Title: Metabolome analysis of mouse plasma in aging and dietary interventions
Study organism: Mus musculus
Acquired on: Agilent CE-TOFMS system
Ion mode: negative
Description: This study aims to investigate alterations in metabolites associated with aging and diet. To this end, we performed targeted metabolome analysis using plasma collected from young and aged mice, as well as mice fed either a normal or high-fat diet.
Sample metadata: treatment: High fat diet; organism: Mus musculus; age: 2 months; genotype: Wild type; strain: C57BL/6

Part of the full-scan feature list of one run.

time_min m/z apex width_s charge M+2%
9.37 121.265 2.2e3 8 - -
9.38 94.988 3.2e3 16 - -
9.40 120.696 3.0e3 5 - -
9.41 60.184 6.8e3 4 - -
9.42 121.381 1.8e3 5 - -
9.44 92.147 1.0e4 8 - -
9.44 58.762 4.1e3 6 - -
9.44 122.042 2.4e3 9 - -
9.45 60.790 3.1e3 6 - -
9.45 92.660 1.5e3 7 - -
9.46 60.166 6.7e3 7 - -
9.46 194.984 2.8e3 71 - -
9.47 121.457 1.8e3 5 - -
9.47 65.998 1.5e3 18 - -
9.48 119.937 6.6e3 5 - -
9.48 92.498 1.9e3 10 - -
9.48 152.059 1.8e3 17 - -
9.49 61.573 1.7e3 6 - -
9.49 61.952 1.5e3 11 - -
9.50 120.792 2.9e3 3 - -
9.50 60.899 2.7e3 7 - -
9.50 134.047 2.3e3 5 - -
9.50 61.522 1.7e3 4 - -
9.51 77.023 1.8e3 12 - -
9.52 58.678 4.0e3 7 - -
9.55 58.972 4.5e3 5 - -
9.56 60.754 3.0e3 7 - -
9.57 120.709 3.0e3 9 - -
9.58 120.741 2.9e3 5 - -
9.58 118.356 2.1e3 11 - -
9.60 60.600 3.5e3 5 - -
9.60 92.705 1.4e3 5 - -
9.61 194.989 2.7e3 12 - -
9.61 118.160 1.9e3 3 - -
9.62 61.409 1.9e3 9 - -
9.64 62.028 2.3e3 5 - -
9.64 344.977 1.5e3 44 - -
9.65 60.166 6.9e3 24 - -
9.65 60.184 6.6e3 7 - -
9.65 61.090 3.3e3 12 - -
9.65 134.044 2.8e3 87 - -
9.66 92.526 1.9e3 6 - -
9.68 59.823 9.7e3 5 - -
9.69 118.223 2.0e3 5 - -
9.69 118.927 1.9e3 6 - -
9.69 61.381 1.9e3 5 - -
9.69 118.122 1.9e3 7 - -
9.69 61.509 1.8e3 7 - -
9.70 60.917 2.6e3 5 - -
9.70 118.097 1.8e3 8 - -
9.71 92.133 1.1e4 35 - -
9.71 60.301 5.4e3 3 - -
9.71 60.378 5.0e3 5 - -
9.71 91.036 2.8e3 3 - -
9.71 94.990 2.6e3 40 - -
9.71 682.025 1.6e3 47 - -
9.71 121.688 1.5e3 5 - -
9.73 59.954 7.4e3 7 - -
9.73 58.625 3.7e3 5 - -
9.73 120.689 3.0e3 7 - -
9.73 61.272 2.1e3 5 - -
9.73 92.576 1.7e3 5 - -
9.74 60.129 9.0e3 7 - -
9.74 61.245 2.2e3 6 - -
9.74 61.491 1.8e3 6 - -
9.74 77.023 1.8e3 5 - -
9.77 152.064 1.9e3 6 - -
9.78 119.720 1.1e4 5 - -
9.78 58.793 4.3e3 6 - -
9.78 123.989 1.9e3 18 - -
9.78 118.971 1.6e3 13 - -
9.79 61.163 2.5e3 9 - -
9.80 58.749 4.1e3 9 - -
9.80 106.025 2.1e3 3 - -
9.80 118.590 1.8e3 11 - -
9.81 67.969 1.5e3 17 - -
9.83 103.005 6.1e3 3 - -
9.84 60.618 3.5e3 6 - -
9.85 152.059 1.8e3 9 - -
9.86 58.834 4.2e3 4 - -
9.86 118.072 1.9e3 8 - -
9.86 118.445 1.8e3 8 - -
9.87 62.032 2.5e3 7 - -
9.88 61.618 1.6e3 7 - -
9.89 60.663 3.4e3 6 - -
9.89 66.000 1.5e3 16 - -
9.90 121.573 1.7e3 9 - -
9.91 682.020 1.6e3 17 - -
9.93 92.147 1.0e4 5 - -
9.93 120.677 3.2e3 5 - -
9.93 61.295 2.1e3 5 - -
9.93 121.727 1.4e3 5 - -
9.94 60.731 3.0e3 5 - -
9.95 152.064 1.9e3 5 - -
9.96 59.954 7.6e3 7 - -
9.96 106.021 2.2e3 13 - -
9.96 92.504 2.0e3 11 - -
9.96 61.746 1.6e3 5 - -
9.97 194.988 2.5e3 7 - -
9.98 60.148 7.3e3 7 - -
9.98 120.357 4.9e3 7 - -
9.98 58.874 4.0e3 5 - -
9.98 120.766 2.8e3 7 - -
9.98 118.927 1.8e3 7 - -
10.00 191.020 1.1e4 3 - -
10.00 91.004 4.8e3 178 - -
10.00 118.578 2.0e3 7 - -
10.01 58.660 4.1e3 8 - -
10.01 60.836 3.0e3 7 - -
10.01 152.059 2.0e3 13 - -
10.01 92.553 1.7e3 3 - -
10.03 666.025 1.6e3 79 - -
10.06 58.785 4.3e3 5 - -
10.06 121.342 1.9e3 11 - -
10.06 154.999 1.6e3 6 - -
10.07 344.977 1.5e3 25 - -
10.08 119.930 7.0e3 8 - -
10.08 92.336 3.0e3 7 - -
10.08 61.779 1.4e3 3 - -
10.09 60.184 6.8e3 20 - -
10.09 60.207 6.4e3 8 - -
10.09 120.344 4.9e3 9 - -
10.09 58.883 4.2e3 9 - -
10.09 61.090 3.1e3 4 - -
10.09 61.185 2.4e3 5 - -
10.10 92.147 1.0e4 8 - -
10.10 118.514 1.7e3 8 - -
10.10 92.571 1.7e3 7 - -
10.11 59.846 9.6e3 8 - -
10.11 92.341 2.9e3 7 - -
10.11 120.997 2.4e3 6 - -
10.13 58.825 4.3e3 7 - -
10.13 122.041 2.4e3 5 - -
10.13 66.001 1.4e3 3 - -
10.14 118.774 1.6e3 9 - -
10.14 61.774 1.5e3 5 - -
10.14 62.085 1.4e3 4 - -
10.16 60.374 4.8e3 5 - -
10.16 92.616 1.6e3 5 - -
10.17 92.133 1.0e4 8 - -
10.17 210.009 9.8e3 5 - -
10.17 119.975 6.2e3 6 - -
10.17 165.018 4.5e3 5 - -
10.17 120.817 2.9e3 8 - -
10.17 104.000 2.6e3 3 - -
10.17 682.024 1.8e3 7 - -
10.17 121.753 1.4e3 6 - -
10.18 61.308 2.1e3 5 - -
10.18 61.354 2.0e3 5 - -
10.18 118.958 1.6e3 6 - -
10.19 91.036 1.7e3 22 - -
10.20 58.616 3.6e3 5 - -
10.20 92.560 1.7e3 6 - -
10.21 60.777 2.8e3 5 - -
10.23 120.759 2.9e3 7 - -
10.23 121.612 1.6e3 7 - -
10.23 218.015 1.5e3 3 - -
10.24 99.008 7.9e3 3 - -
10.24 92.280 3.5e3 4 - -
10.24 113.025 2.3e3 3 - -
10.24 118.647 1.7e3 3 - -
10.24 391.034 1.4e3 3 - -
10.25 60.121 8.8e3 14 - -
10.25 59.896 8.0e3 5 - -
10.26 92.133 1.1e4 11 - -
10.26 121.766 1.4e3 7 - -
10.27 59.837 9.4e3 5 - -
10.27 60.311 5.3e3 5 - -
10.27 121.380 1.9e3 5 - -
10.27 121.458 1.8e3 11 - -
10.28 121.419 1.9e3 5 - -
10.28 118.819 1.6e3 6 - -
10.29 123.984 1.9e3 5 - -
10.32 60.954 2.5e3 7 - -
10.32 118.324 1.9e3 5 - -
10.33 119.879 8.1e3 3 - -
10.34 60.360 5.0e3 6 - -
10.34 60.681 3.2e3 11 - -
10.35 120.306 5.3e3 8 - -
10.36 58.972 4.2e3 7 - -
10.36 120.971 2.4e3 5 - -
10.37 58.919 4.1e3 6 - -
10.37 58.620 3.7e3 3 - -
10.37 118.666 1.7e3 8 - -
10.38 152.059 2.1e3 32 - -
10.38 121.586 1.6e3 8 - -
10.39 58.722 4.0e3 3 - -
10.39 94.992 2.1e3 10 - -
10.39 106.021 1.9e3 34 - -
10.39 118.065 1.8e3 7 - -
10.39 118.774 1.7e3 5 - -
10.42 120.173 7.2e3 7 - -
10.42 77.996 4.6e3 254 - -
10.43 60.854 2.7e3 4 - -
10.43 122.041 2.6e3 8 - -
10.43 96.974 2.0e3 17 - -
10.43 118.927 1.7e3 7 - -
10.44 59.927 7.9e3 8 - -
10.44 60.555 3.6e3 7 - -
10.44 124.035 2.1e3 25 - -
